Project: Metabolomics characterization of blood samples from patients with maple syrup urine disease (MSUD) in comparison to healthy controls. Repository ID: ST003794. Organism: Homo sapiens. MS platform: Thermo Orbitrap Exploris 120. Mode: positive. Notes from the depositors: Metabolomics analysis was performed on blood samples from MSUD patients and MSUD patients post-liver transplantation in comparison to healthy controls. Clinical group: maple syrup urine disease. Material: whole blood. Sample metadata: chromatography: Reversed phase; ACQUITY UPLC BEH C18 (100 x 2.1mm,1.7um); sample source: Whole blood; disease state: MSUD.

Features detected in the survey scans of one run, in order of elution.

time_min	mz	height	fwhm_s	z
3.62	84.5091	1.6e5	1	-
3.62	87.2882	1.6e5	1	-
3.62	783.6358	1.5e5	2	-
3.62	780.0458	1.4e5	2	-
3.62	87.5122	1.2e5	1	-
3.62	857.5887	1.0e5	1	-
3.62	522.3556	1.1e6	1	1
3.62	158.9641	1.1e6	1	-
3.62	502.2920	8.5e5	1	1
3.62	848.5394	6.5e5	2	1
3.62	362.9264	6.0e5	1	-
3.62	802.5369	5.8e5	1	1
3.62	367.9913	5.3e5	1	-
3.62	711.5415	4.8e5	1	-
3.62	544.3380	4.7e5	1	1
3.62	438.2980	4.4e5	1	-
3.62	294.9389	3.9e5	1	-
3.62	478.2930	3.8e5	1	-
3.62	666.3618	3.6e5	1	-
3.62	530.3245	3.0e5	1	-
3.62	896.5394	2.7e5	1	-
3.62	214.2278	2.0e5	1	-
3.62	854.5685	1.6e5	1	-
3.62	844.5267	1.4e5	2	-
3.63	100.1123	1.2e6	2	-
3.63	546.2830	7.6e5	1	-
3.63	624.3510	7.2e5	1	-
3.63	343.2858	5.9e5	3	2
3.63	520.3400	5.2e5	1	-
3.63	652.3826	4.3e5	1	-
3.63	84.0809	3.5e5	2	-
3.63	382.2716	3.5e5	1	-
3.63	342.2777	3.0e5	2	-
3.63	548.3172	2.9e5	3	-
3.63	610.3357	2.3e5	1	-
3.63	329.2701	1.8e5	2	-
3.63	122.0813	1.5e5	1	-
3.63	425.2146	5.2e5	18	-
3.63	380.2561	4.7e5	2	-
3.63	200.9724	3.9e5	5	-
3.63	224.9885	2.4e5	3	-
3.64	308.0910	3.4e5	4	-
3.64	354.9321	2.0e5	1	-
3.64	180.9898	4.6e5	2	-
3.64	332.9164	4.2e5	2	-
3.64	312.1337	4.0e5	2	-
3.64	418.7480	3.3e5	1	-
3.64	400.7641	3.0e5	2	-
3.64	311.1333	2.9e5	1	-
3.64	291.8896	2.6e5	2	-
3.64	169.0458	1.7e5	1	-
3.65	94.5457	1.3e6	2	-
3.65	114.0167	1.3e6	2	-
3.65	143.9590	1.2e6	2	-
3.65	132.0353	1.1e6	2	-
3.65	188.9785	9.0e5	2	-
3.65	159.9692	8.4e5	2	-
3.65	97.5146	8.2e5	2	-
3.65	123.0405	8.2e5	2	-
3.65	101.5090	8.0e5	2	-
3.65	226.0121	7.9e5	2	-
3.65	410.7617	7.9e5	2	2
3.65	205.0171	7.7e5	2	-
3.65	99.0139	7.6e5	3	-
3.65	167.9864	7.4e5	2	-
3.65	94.5469	7.1e5	2	-
3.65	114.5585	6.9e5	2	-
3.65	161.9696	6.2e5	2	-
3.65	83.5360	6.0e5	1	-
3.65	118.5278	5.9e5	3	-
3.65	142.9912	5.7e5	2	-
3.65	133.5301	5.4e5	2	-
3.65	145.9544	4.6e5	2	-
3.65	110.5206	4.6e5	4	-
3.65	112.5168	4.6e5	2	-
3.65	289.8892	4.5e5	2	-
3.65	78.9990	4.3e5	2	-
3.65	779.2454	4.3e5	3	-
3.65	330.9158	4.2e5	2	-
3.65	143.9809	4.1e5	2	-
3.65	88.5091	4.1e5	2	-
3.65	282.9103	3.9e5	5	-
3.65	314.9434	3.9e5	1	-
3.65	163.9905	3.6e5	2	-
3.65	185.9833	3.2e5	2	-
3.65	334.9116	3.1e5	2	-
3.65	101.0119	2.9e5	2	-
3.65	128.0194	2.8e5	1	-
3.65	312.9431	2.7e5	2	-
3.65	211.0105	2.7e5	2	-
3.65	406.7480	2.5e5	2	-
3.65	138.9953	2.4e5	1	-
3.65	163.9650	2.3e5	2	-
3.65	101.0104	2.2e5	1	-
3.65	187.9812	2.1e5	2	-
3.65	133.0318	1.7e5	2	-
3.65	328.9153	1.6e5	1	-
3.65	130.5218	1.5e6	3	-
3.65	184.0015	1.3e6	2	-
3.65	100.0142	1.1e6	2	-
3.65	181.9882	1.0e6	2	-
3.65	158.9861	9.7e5	2	-
3.65	104.0305	9.5e5	2	-
3.65	779.7923	9.2e5	2	-
3.65	117.9597	7.7e5	2	-
3.65	130.5334	7.5e5	3	-
3.65	70.0126	7.3e5	3	-
3.65	271.9164	6.9e5	2	-
3.65	108.5178	6.7e5	2	-
3.65	273.9169	6.5e5	2	-
3.65	369.3515	6.3e5	5	-
3.65	119.5280	6.0e5	2	-
3.65	857.1704	5.8e5	2	-
3.65	398.7617	5.7e5	2	2
3.65	102.5327	5.3e5	2	-
3.65	91.0086	4.6e5	2	-
3.65	185.9970	4.4e5	2	-
3.65	140.9618	4.1e5	2	-
3.65	178.9907	4.0e5	6	-
3.65	92.5034	3.9e5	2	-
3.65	181.0144	3.8e5	2	-
3.65	133.0330	3.7e5	2	-
3.65	303.1473	3.5e5	2	-
3.65	77.9988	3.4e5	2	-
3.65	284.9108	3.4e5	5	-
3.65	255.9441	3.3e5	2	-
3.65	208.0394	3.2e5	2	-
3.65	228.0075	3.2e5	2	-
3.65	113.5185	3.1e5	2	-
3.65	184.4855	3.0e5	2	-
3.65	660.0559	3.0e5	2	-
3.65	152.9949	3.0e5	2	-
3.65	953.0780	3.0e5	2	-
3.65	282.6339	2.7e5	2	-
3.65	68.9935	2.6e5	3	-
3.65	99.0115	2.5e5	2	-
3.65	83.0388	2.3e5	1	-
3.65	131.0549	2.2e5	2	-
3.65	84.9598	2.1e5	2	-
3.65	952.1879	2.1e5	3	-
3.65	275.9124	2.0e5	2	-
3.65	422.7617	2.0e5	2	-
3.65	714.3935	2.0e5	1	-
3.65	120.5257	1.8e5	2	-
3.65	90.0074	1.8e5	2	-
3.65	163.4909	1.7e5	1	-
3.65	171.0057	1.7e5	2	-
3.65	121.0153	1.7e5	1	-
3.65	119.0138	1.3e6	3	-
3.65	91.0276	9.5e5	2	-
3.65	857.3705	9.4e5	2	-
3.65	123.0489	9.0e5	2	-
3.65	79.0178	8.6e5	2	-
3.65	110.5418	8.3e5	3	-
3.65	139.0180	6.1e5	2	-
3.65	952.8554	5.2e5	1	-
3.65	153.9934	5.0e5	3	-
3.65	83.0376	4.8e5	2	-
3.65	131.9744	4.5e5	4	-
3.65	110.5189	3.3e5	3	-
3.65	108.0231	3.2e5	4	-
3.65	69.9937	2.9e5	2	-
3.65	83.5171	2.1e5	2	-
3.65	160.9837	2.1e5	2	-
3.65	121.0234	2.1e5	3	-
3.65	103.0505	1.8e5	10	-
3.65	132.0322	1.8e5	2	-
3.65	100.0330	1.4e5	1	-
3.66	195.9934	1.1e6	4	-
3.66	120.0257	5.6e5	2	-
3.66	779.9742	5.6e5	2	-
3.66	82.0223	4.6e5	2	-
3.66	92.5224	3.1e5	2	-
3.66	133.9748	2.6e5	3	-
3.66	119.5139	1.8e5	3	-
3.66	286.9061	1.5e5	3	-
3.66	155.9912	1.2e5	2	-
3.66	89.0084	1.0e6	3	-
3.66	115.0157	2.8e5	3	-
3.66	190.9791	2.7e5	4	-
3.66	715.1438	2.2e5	4	-
3.66	83.0605	2.2e5	21	-
3.66	103.0321	1.9e5	3	-
3.66	130.0349	1.7e5	2	-
3.66	171.9848	1.3e5	2	-
3.67	266.9381	2.3e5	6	-
3.67	103.5078	2.0e5	3	-
3.67	93.5040	1.8e5	3	-
3.67	288.0039	1.5e5	3	-
3.67	167.9985	1.1e6	6	-
3.67	149.9880	2.4e5	5	-
3.67	660.1328	1.7e5	2	-
3.67	191.0012	1.5e5	3	-
3.68	329.0304	1.1e5	2	-
3.68	165.9829	2.5e5	7	-
3.69	116.5243	7.0e5	5	-
3.69	177.0870	2.1e5	4	-
3.69	125.9643	1.4e5	6	-
3.69	132.0037	1.2e5	13	-
3.69	126.9721	7.0e5	6	-
